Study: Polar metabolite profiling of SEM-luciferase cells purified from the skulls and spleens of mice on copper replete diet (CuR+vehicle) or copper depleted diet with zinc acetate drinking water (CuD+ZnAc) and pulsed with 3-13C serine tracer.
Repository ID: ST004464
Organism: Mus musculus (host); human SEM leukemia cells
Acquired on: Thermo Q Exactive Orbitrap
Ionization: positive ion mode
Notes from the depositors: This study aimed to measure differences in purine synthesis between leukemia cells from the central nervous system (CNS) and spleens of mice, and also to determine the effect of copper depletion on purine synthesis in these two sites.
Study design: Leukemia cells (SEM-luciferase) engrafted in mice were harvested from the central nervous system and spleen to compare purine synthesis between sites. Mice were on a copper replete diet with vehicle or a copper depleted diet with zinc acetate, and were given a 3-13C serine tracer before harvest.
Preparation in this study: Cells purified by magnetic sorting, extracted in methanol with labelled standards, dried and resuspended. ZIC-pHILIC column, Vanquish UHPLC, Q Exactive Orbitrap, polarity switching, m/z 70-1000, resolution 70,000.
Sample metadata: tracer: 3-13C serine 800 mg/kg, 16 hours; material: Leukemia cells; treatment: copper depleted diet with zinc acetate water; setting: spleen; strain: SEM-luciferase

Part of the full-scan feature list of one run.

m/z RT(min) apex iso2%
416.326 10.16 7.4e4 -
162.091 10.16 6.5e4 -
227.052 10.18 2.4e5 -
469.021 10.18 1.5e5 -
240.239 10.18 9.9e4 -
112.050 10.20 3.0e5 -
259.037 10.20 1.2e5 -
368.079 10.20 9.4e4 -
309.215 10.20 7.7e4 -
281.017 10.22 8.6e4 -
287.243 10.22 8.5e4 -
125.107 10.22 7.8e4 -
382.324 10.24 1.0e5 -
221.000 10.24 9.5e4 -
463.046 10.24 8.0e4 -
167.033 10.28 8.8e4 -
178.049 10.28 7.6e4 -
244.148 10.30 9.1e4 -
152.034 10.30 8.0e4 -
415.367 10.30 7.6e4 -
324.115 10.31 9.9e4 -
304.091 10.31 9.8e4 -
114.066 10.31 8.5e4 -
230.135 10.31 7.9e4 -
433.306 10.31 7.8e4 -
119.085 10.33 1.8e5 -
164.127 10.33 1.7e5 -
372.933 10.33 1.2e5 -
283.181 10.33 8.8e4 -
214.142 10.33 8.3e4 -
333.286 10.33 7.6e4 -
283.069 10.33 7.4e4 -
210.059 10.35 5.7e5 -
333.031 10.35 3.2e5 -
305.039 10.35 2.2e5 -
378.084 10.35 1.8e5 -
348.039 10.35 1.7e5 -
313.055 10.35 1.7e5 -
349.071 10.35 1.3e5 -
287.030 10.35 1.3e5 -
